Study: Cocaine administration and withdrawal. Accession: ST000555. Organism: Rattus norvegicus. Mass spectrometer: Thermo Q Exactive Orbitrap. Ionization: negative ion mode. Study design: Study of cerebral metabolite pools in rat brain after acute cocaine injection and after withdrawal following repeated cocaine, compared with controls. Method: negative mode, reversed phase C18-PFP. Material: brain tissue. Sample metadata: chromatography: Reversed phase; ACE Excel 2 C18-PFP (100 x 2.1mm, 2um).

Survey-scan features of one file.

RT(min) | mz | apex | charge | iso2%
3.01 | 903.8 | 3.2e4 | 1 | 17
3.01 | 846.8 | 1.1e4 | 1 | -
3.01 | 748.1 | 7.8e3 | - | -
3.01 | 816.7 | 6.4e3 | - | -
3.02 | 372.1 | 1.6e4 | - | -
3.02 | 253.2 | 1.4e4 | - | -
3.02 | 700.9 | 1.2e4 | 1 | -
3.02 | 769.8 | 1.1e4 | - | -
3.02 | 832.6 | 7.5e3 | - | -
3.02 | 374.2 | 7.0e3 | - | -
3.02 | 306.2 | 6.5e3 | - | -
3.02 | 716.2 | 6.4e3 | - | -
3.02 | 465.2 | 2.3e4 | 1 | 23
3.03 | 713.4 | 1.0e4 | 1 | -
3.03 | 889.2 | 9.8e3 | - | -
3.03 | 888.5 | 8.1e3 | - | -
3.03 | 984.8 | 6.5e3 | - | -
3.03 | 937.3 | 6.0e3 | - | -
3.04 | 309.1 | 7.4e3 | - | -
3.04 | 314.3 | 6.1e3 | 1 | -
3.05 | 373.1 | 1.3e4 | - | -
3.05 | 507.3 | 6.1e3 | - | -
3.05 | 933.1 | 6.0e3 | - | -
3.06 | 283.2 | 2.0e4 | 1 | -
3.06 | 305.1 | 8.3e3 | - | -
3.06 | 471.3 | 3.2e4 | - | -
3.06 | 553.1 | 2.6e4 | 1 | 18
3.06 | 880.1 | 2.0e4 | 1 | -
3.06 | 348.9 | 1.9e4 | - | -
3.06 | 818.8 | 1.9e4 | - | -
3.06 | 224.1 | 1.3e4 | - | -
3.06 | 363.0 | 8.1e3 | - | -
3.06 | 207.1 | 8.0e3 | - | -
3.06 | 916.9 | 7.0e3 | - | -
3.06 | 639.9 | 6.6e3 | - | -
3.06 | 576.2 | 6.5e3 | 1 | -
3.06 | 980.8 | 5.8e3 | - | -
3.07 | 470.3 | 2.2e4 | - | -
3.07 | 970.3 | 1.3e4 | - | -
3.07 | 796.1 | 8.5e3 | - | -
3.07 | 287.2 | 8.4e3 | - | -
3.07 | 575.2 | 7.7e3 | - | -
3.07 | 818.1 | 7.6e3 | - | -
3.07 | 552.2 | 7.3e3 | - | -
3.07 | 795.5 | 6.7e3 | - | -
3.07 | 885.1 | 6.7e3 | - | -
3.07 | 490.2 | 6.0e3 | - | -
3.08 | 558.7 | 3.6e4 | - | -
3.08 | 816.1 | 9.8e3 | 1 | -
3.09 | 739.2 | 1.2e4 | - | -
3.09 | 539.2 | 6.3e3 | - | -
3.09 | 560.1 | 6.0e3 | - | -
3.10 | 667.1 | 2.5e4 | - | -
3.10 | 889.3 | 1.3e4 | - | -
3.10 | 892.5 | 7.1e3 | - | -
3.11 | 666.7 | 2.5e4 | - | -
3.11 | 888.9 | 1.4e4 | - | -
3.11 | 910.0 | 1.1e4 | - | -
3.11 | 328.0 | 7.6e3 | - | -
3.11 | 892.0 | 7.5e3 | - | -
3.11 | 300.1 | 7.0e3 | - | -
3.11 | 527.0 | 6.5e3 | - | -
3.11 | 545.1 | 6.1e3 | 1 | -
3.11 | 887.4 | 6.0e3 | - | -
3.11 | 751.0 | 6.0e3 | - | -
3.12 | 507.0 | 3.7e4 | 1 | -
3.12 | 619.4 | 3.2e4 | 1 | 14
3.12 | 996.8 | 2.7e4 | 1 | -
3.12 | 775.8 | 2.7e4 | 1 | -
3.12 | 998.7 | 2.6e4 | 1 | -
3.12 | 754.0 | 2.3e4 | 1 | -
3.12 | 756.1 | 1.5e4 | 1 | -
3.12 | 791.9 | 1.1e4 | - | -
3.12 | 385.0 | 9.9e3 | - | -
3.12 | 777.9 | 9.8e3 | - | -
3.12 | 422.1 | 7.8e3 | - | -
3.12 | 585.3 | 7.4e3 | - | -
3.12 | 190.1 | 7.0e3 | - | -
3.12 | 554.8 | 6.2e3 | - | -
3.12 | 301.1 | 5.9e3 | - | -
3.12 | 773.8 | 3.3e4 | 1 | -
3.12 | 752.0 | 2.1e4 | 1 | -
3.12 | 789.8 | 1.8e4 | 1 | -
3.12 | 787.9 | 1.7e4 | 1 | -
3.12 | 225.3 | 1.3e4 | - | -
3.12 | 771.7 | 1.2e4 | - | -
3.12 | 367.4 | 1.1e4 | - | -
3.12 | 346.2 | 7.5e3 | - | -
3.12 | 742.9 | 7.0e3 | 1 | -
3.13 | 700.8 | 3.0e4 | 1 | -
3.13 | 702.9 | 2.1e4 | - | -
3.13 | 792.9 | 1.1e4 | 1 | -
3.13 | 235.2 | 1.0e4 | - | -
3.13 | 424.1 | 7.8e3 | - | -
3.13 | 741.0 | 6.4e3 | 1 | -
3.13 | 448.3 | 6.1e3 | 1 | -
3.13 | 685.1 | 5.7e3 | 1 | -
3.14 | 795.0 | 1.2e4 | - | -
3.14 | 931.4 | 6.0e3 | - | -
3.15 | 858.3 | 8.2e3 | - | -
3.15 | 550.2 | 6.2e3 | 1 | -
3.15 | 458.2 | 2.4e4 | 1 | 19
3.15 | 994.9 | 1.3e4 | 1 | -
3.15 | 500.2 | 8.9e3 | 1 | -
3.15 | 903.6 | 5.8e3 | - | -
3.17 | 717.4 | 9.5e3 | - | -
3.18 | 223.1 | 6.6e3 | - | -
3.18 | 902.4 | 6.4e3 | - | -
3.18 | 431.2 | 2.2e4 | 1 | -
3.18 | 361.2 | 1.3e4 | - | -
3.18 | 989.2 | 7.5e3 | - | -
3.21 | 691.5 | 1.3e4 | - | -
3.21 | 740.0 | 1.2e4 | - | -
3.21 | 975.2 | 7.8e3 | - | -
3.21 | 750.7 | 6.1e3 | - | -
3.22 | 974.5 | 9.4e3 | - | -
3.22 | 285.2 | 7.5e3 | - | -
3.23 | 988.4 | 8.3e3 | - | -
3.23 | 867.7 | 6.1e3 | - | -
3.23 | 488.1 | 1.2e4 | - | -
3.23 | 376.2 | 1.1e4 | 1 | -
3.23 | 904.4 | 6.8e3 | - | -
3.23 | 796.4 | 6.6e3 | - | -
3.23 | 962.1 | 6.4e3 | 1 | -
3.23 | 281.2 | 6.2e3 | - | -
3.24 | 965.3 | 1.3e4 | - | -
3.24 | 980.2 | 7.1e3 | - | -
3.24 | 951.2 | 6.9e3 | - | -
3.25 | 458.2 | 2.8e4 | 1 | -
3.25 | 951.7 | 8.2e3 | - | -
3.25 | 457.4 | 7.0e3 | - | -
3.26 | 695.0 | 2.5e4 | 1 | -
3.26 | 346.3 | 1.4e4 | 1 | -
3.26 | 926.9 | 1.4e4 | - | -
3.26 | 403.2 | 7.1e3 | 1 | -
3.26 | 556.0 | 7.1e3 | - | -
3.26 | 190.1 | 5.8e3 | - | -
3.27 | 675.1 | 2.2e4 | 1 | -
3.27 | 409.3 | 1.2e4 | 1 | -
3.27 | 359.2 | 9.9e3 | - | -
3.27 | 967.1 | 7.2e3 | - | -
3.27 | 742.2 | 6.3e3 | 1 | -
3.27 | 941.9 | 5.9e3 | - | -
3.27 | 990.2 | 5.9e3 | - | -
3.28 | 800.8 | 7.3e3 | 1 | -
3.28 | 417.3 | 6.2e3 | - | -
3.29 | 263.1 | 2.4e4 | 1 | -
3.29 | 801.1 | 1.2e4 | 1 | -
3.29 | 390.3 | 1.1e4 | 1 | -
3.29 | 822.6 | 5.9e3 | 1 | -
3.30 | 197.0 | 8.4e3 | - | -
3.30 | 270.0 | 6.9e3 | 1 | -
3.31 | 745.6 | 1.2e4 | - | -
3.31 | 994.6 | 7.4e3 | 1 | -
3.31 | 322.2 | 6.8e3 | - | -
3.31 | 333.1 | 6.7e3 | - | -
3.31 | 876.7 | 6.5e3 | - | -
3.32 | 243.2 | 1.1e4 | - | -
3.32 | 476.3 | 1.1e4 | 1 | -
3.32 | 919.6 | 9.0e3 | - | -
3.32 | 637.9 | 7.4e3 | - | -
3.32 | 407.2 | 6.1e3 | - | -
3.33 | 865.2 | 1.1e4 | 1 | -
3.33 | 780.5 | 9.9e3 | 1 | 22
3.33 | 851.0 | 8.1e3 | - | -
3.33 | 784.4 | 6.1e3 | 1 | -
3.34 | 558.2 | 1.2e4 | - | -
3.34 | 719.9 | 9.4e3 | - | -
3.34 | 987.9 | 9.0e3 | 1 | -
3.34 | 850.6 | 8.2e3 | - | -
3.34 | 851.5 | 7.8e3 | - | -
3.34 | 893.8 | 7.5e3 | - | -
3.35 | 932.3 | 5.7e3 | - | -
3.35 | 350.2 | 2.4e4 | 1 | 14
3.35 | 304.1 | 1.7e4 | 1 | -
3.35 | 405.3 | 9.9e3 | 1 | -
3.35 | 988.3 | 9.2e3 | - | -
3.35 | 995.3 | 6.6e3 | 1 | -
3.35 | 279.2 | 6.1e3 | 1 | -
3.35 | 372.2 | 5.9e3 | - | -
3.35 | 670.4 | 5.9e3 | - | -
3.36 | 493.4 | 1.3e4 | 1 | 26
3.36 | 369.3 | 6.8e3 | - | -
3.36 | 314.2 | 5.8e3 | - | -
3.37 | 796.6 | 1.8e4 | 1 | -
3.37 | 597.3 | 5.7e3 | - | -
3.38 | 292.2 | 1.3e4 | 1 | 21
3.38 | 190.0 | 8.7e3 | - | -
3.38 | 409.3 | 6.9e3 | - | -
3.39 | 431.2 | 2.7e4 | 1 | -
3.39 | 460.2 | 2.0e4 | 1 | 12
3.39 | 213.1 | 9.8e3 | - | -
3.39 | 770.5 | 6.5e3 | - | -
3.39 | 952.7 | 6.1e3 | 1 | -
3.39 | 935.2 | 3.5e4 | 1 | -
3.39 | 946.5 | 1.2e4 | - | -
3.39 | 322.2 | 1.1e4 | - | -
3.39 | 875.1 | 7.8e3 | - | -
3.39 | 966.8 | 7.6e3 | 1 | -
3.39 | 945.9 | 6.9e3 | - | -
3.40 | 720.7 | 3.1e4 | 1 | -
3.40 | 540.3 | 2.3e4 | - | -
3.40 | 931.7 | 7.5e3 | - | -
3.40 | 947.2 | 7.2e3 | - | -
3.41 | 488.3 | 1.2e4 | - | -
3.41 | 815.4 | 6.2e3 | 1 | 27
3.42 | 931.3 | 1.2e4 | - | -
3.42 | 965.9 | 6.4e3 | - | -
3.42 | 201.1 | 6.0e3 | - | -
3.43 | 787.6 | 1.1e4 | 1 | -
3.43 | 281.2 | 8.1e3 | - | -
3.43 | 819.1 | 7.8e3 | - | -
3.44 | 324.3 | 1.7e4 | 1 | -
3.44 | 902.6 | 9.4e3 | - | -
3.44 | 968.2 | 6.1e3 | 1 | -
3.44 | 819.4 | 5.8e3 | - | -
3.44 | 783.2 | 3.1e4 | 1 | -
3.44 | 255.2 | 1.5e4 | 1 | -
3.44 | 908.6 | 6.5e3 | 1 | -
3.44 | 752.3 | 5.9e3 | - | -
3.45 | 937.1 | 3.4e4 | - | -
3.45 | 866.6 | 2.6e4 | 1 | -
3.45 | 925.3 | 9.5e3 | - | -
3.45 | 990.0 | 8.4e3 | - | -
3.45 | 993.5 | 6.0e3 | - | -
3.46 | 925.9 | 3.2e4 | 1 | 15
3.46 | 936.6 | 3.0e4 | - | -
3.46 | 952.0 | 2.5e4 | 1 | -
3.46 | 924.8 | 1.8e4 | - | -
3.46 | 381.3 | 1.1e4 | 1 | -
3.46 | 948.2 | 9.0e3 | - | -
3.46 | 994.4 | 8.3e3 | - | -
3.46 | 947.6 | 7.0e3 | - | -
3.46 | 634.5 | 5.8e3 | - | -
3.47 | 905.9 | 1.3e4 | 1 | -
3.47 | 978.4 | 6.5e3 | - | -
3.47 | 962.2 | 6.3e3 | - | -
3.47 | 764.0 | 5.7e3 | - | -
3.48 | 824.9 | 1.3e4 | 1 | -
3.48 | 493.4 | 8.2e3 | 1 | -
3.48 | 605.1 | 6.7e3 | - | -
3.48 | 887.5 | 6.4e3 | 1 | -
3.48 | 791.9 | 2.2e4 | 1 | -
3.48 | 386.3 | 1.3e4 | - | -
3.48 | 666.3 | 1.3e4 | - | -
3.48 | 905.2 | 8.1e3 | - | -
3.48 | 907.9 | 7.6e3 | - | -
3.48 | 938.7 | 5.7e3 | - | -
3.49 | 792.1 | 1.5e4 | - | -
3.49 | 956.4 | 1.1e4 | - | -
3.49 | 593.9 | 9.0e3 | - | -
3.50 | 801.7 | 2.3e4 | 1 | -
3.50 | 995.8 | 1.7e4 | - | -
3.50 | 870.4 | 1.2e4 | - | -
3.50 | 195.1 | 9.1e3 | 1 | -
3.50 | 323.2 | 7.6e3 | - | -
3.50 | 239.0 | 6.0e3 | - | -
3.51 | 995.0 | 1.1e4 | - | -
3.51 | 467.2 | 9.5e3 | 1 | -
3.51 | 812.6 | 9.3e3 | - | -
3.53 | 375.2 | 9.2e3 | - | -
3.53 | 415.3 | 7.4e3 | - | -
3.53 | 207.1 | 6.5e3 | - | -
3.53 | 765.3 | 6.3e3 | - | -
3.54 | 619.0 | 2.5e4 | 1 | -
3.54 | 872.8 | 1.6e4 | - | -
3.54 | 377.1 | 1.4e4 | 1 | -
3.54 | 849.3 | 1.3e4 | - | -
3.54 | 708.5 | 9.5e3 | - | -
3.55 | 370.5 | 9.0e3 | - | -
3.55 | 431.3 | 6.4e3 | - | -
3.57 | 586.7 | 1.3e4 | - | -
3.58 | 375.0 | 1.1e4 | 1 | -
3.58 | 756.1 | 7.0e3 | - | -
3.58 | 598.3 | 3.5e4 | - | -
3.58 | 611.3 | 1.6e4 | - | -
3.58 | 814.9 | 8.4e3 | - | -
3.58 | 988.7 | 7.0e3 | - | -
3.59 | 799.4 | 1.5e4 | - | -
3.59 | 875.8 | 8.8e3 | - | -
3.59 | 755.6 | 6.2e3 | - | -
3.59 | 372.3 | 5.9e3 | - | -
3.60 | 487.4 | 2.5e4 | 1 | 30
3.60 | 639.0 | 2.5e4 | - | -
3.60 | 527.2 | 1.8e4 | 1 | -
3.60 | 473.6 | 1.2e4 | 1 | -
3.60 | 929.4 | 7.4e3 | - | -
3.61 | 638.7 | 1.4e4 | - | -
3.61 | 301.3 | 9.4e3 | 1 | 21
3.61 | 960.3 | 7.4e3 | - | -
3.61 | 758.2 | 5.9e3 | - | -
3.62 | 457.2 | 2.6e4 | 1 | 18
3.62 | 880.0 | 5.9e3 | 1 | -
3.62 | 777.3 | 8.3e3 | 1 | -
3.62 | 582.5 | 7.8e3 | 1 | -
3.62 | 901.3 | 7.0e3 | - | -
3.62 | 885.6 | 6.2e3 | - | -
3.63 | 996.7 | 1.0e4 | - | -
3.63 | 981.2 | 8.9e3 | - | -
3.63 | 935.3 | 8.1e3 | - | -
3.63 | 928.6 | 8.1e3 | - | -
3.63 | 628.8 | 8.0e3 | - | -
3.63 | 805.5 | 6.3e3 | - | -
3.64 | 568.6 | 2.1e4 | - | -
3.64 | 816.3 | 1.4e4 | - | -
3.64 | 742.3 | 1.2e4 | - | -
3.65 | 758.4 | 2.5e4 | 1 | 20
3.65 | 428.3 | 1.0e4 | - | -
3.65 | 996.3 | 7.8e3 | - | -
3.65 | 653.4 | 7.7e3 | - | -
3.66 | 410.3 | 3.0e4 | 1 | 9
3.66 | 942.5 | 1.1e4 | 1 | -
3.66 | 981.5 | 9.7e3 | - | -
3.66 | 221.1 | 6.2e3 | 1 | -
3.67 | 916.2 | 3.2e4 | 1 | -
3.67 | 898.8 | 1.4e4 | 1 | -
3.67 | 653.9 | 1.3e4 | - | -
3.67 | 903.5 | 9.2e3 | 1 | -
3.67 | 898.3 | 7.4e3 | - | -
3.68 | 927.4 | 1.3e4 | - | -
3.68 | 405.2 | 9.7e3 | - | -
3.68 | 956.0 | 6.2e3 | - | -
3.69 | 933.7 | 3.5e4 | 1 | -
3.69 | 143.1 | 1.6e4 | - | -
3.69 | 937.9 | 1.3e4 | - | -
3.69 | 728.6 | 8.9e3 | - | -
3.69 | 986.2 | 8.4e3 | 1 | -
3.69 | 197.0 | 8.2e3 | - | -
3.69 | 704.6 | 7.4e3 | - | -
3.69 | 944.6 | 6.5e3 | 1 | -
3.69 | 982.3 | 6.1e3 | - | -
3.70 | 938.7 | 2.3e4 | 1 | 15
3.70 | 986.8 | 8.1e3 | - | -
3.71 | 926.5 | 2.1e4 | - | -
3.71 | 934.0 | 2.1e4 | - | -
3.71 | 938.3 | 1.8e4 | 1 | -
3.72 | 694.5 | 3.1e4 | 1 | -
3.72 | 726.6 | 2.9e4 | - | -
3.72 | 727.3 | 2.3e4 | - | -
3.72 | 926.9 | 1.8e4 | - | -
3.72 | 968.8 | 1.2e4 | - | -
3.72 | 581.3 | 1.0e4 | - | -
3.72 | 430.4 | 8.2e3 | - | -
3.72 | 994.0 | 7.5e3 | - | -
3.72 | 896.6 | 6.2e3 | - | -
3.72 | 745.2 | 1.7e4 | 1 | -
3.72 | 777.5 | 1.2e4 | - | -
3.72 | 993.7 | 8.0e3 | 1 | -
3.72 | 790.2 | 6.0e3 | - | -
3.73 | 879.1 | 1.4e4 | - | -
3.73 | 621.8 | 1.0e4 | - | -
3.73 | 471.2 | 5.9e3 | - | -
3.73 | 988.2 | 5.8e3 | - | -
3.74 | 998.4 | 2.1e4 | - | -
3.74 | 905.8 | 1.4e4 | - | -
3.74 | 905.0 | 1.1e4 | - | -
3.74 | 283.2 | 7.5e3 | - | -
3.74 | 362.1 | 6.7e3 | - | -
3.75 | 257.2 | 3.2e4 | 1 | -
3.75 | 805.9 | 8.4e3 | 1 | -
3.76 | 241.1 | 2.3e4 | 1 | -
3.76 | 755.2 | 1.4e4 | 1 | -
3.76 | 364.3 | 6.9e3 | - | -
3.76 | 902.1 | 9.5e3 | - | -
3.76 | 341.2 | 8.5e3 | - | -
3.76 | 947.8 | 5.9e3 | - | -
3.77 | 751.5 | 1.4e4 | 1 | -
3.77 | 641.6 | 9.5e3 | 1 | -
3.77 | 250.6 | 5.7e3 | - | -
3.78 | 872.3 | 2.0e4 | 1 | -
3.78 | 902.4 | 1.2e4 | - | -
3.79 | 850.9 | 6.3e3 | - | -
3.80 | 973.8 | 1.5e4 | 1 | -
3.80 | 980.3 | 1.2e4 | - | -
3.80 | 902.8 | 8.2e3 | 1 | -
3.80 | 830.6 | 6.6e3 | 1 | -
3.80 | 764.6 | 6.2e3 | 1 | -
3.80 | 471.2 | 6.1e3 | 1 | -
3.81 | 903.3 | 7.4e3 | - | -
3.81 | 491.8 | 8.0e3 | - | -
3.81 | 981.7 | 6.5e3 | - | -
3.81 | 991.3 | 6.2e3 | - | -
3.81 | 780.1 | 6.1e3 | - | -
3.82 | 820.4 | 1.6e4 | - | -
3.82 | 228.2 | 9.5e3 | - | -
3.83 | 281.2 | 1.5e4 | - | -
3.83 | 843.6 | 1.0e4 | 1 | -
3.83 | 479.3 | 7.8e3 | - | -
3.83 | 621.3 | 6.3e3 | - | -
3.84 | 887.8 | 2.8e4 | - | -
3.85 | 821.7 | 2.0e4 | 1 | -
3.85 | 998.5 | 1.2e4 | - | -
3.85 | 532.4 | 9.5e3 | - | -
3.85 | 494.2 | 9.4e3 | 1 | -
3.85 | 547.4 | 8.7e3 | - | -
3.85 | 888.3 | 6.2e3 | 1 | -
3.86 | 364.2 | 1.5e4 | 1 | 10
3.86 | 601.4 | 1.0e4 | 1 | -
3.86 | 249.1 | 7.2e3 | - | -
3.86 | 987.5 | 3.2e4 | 1 | -
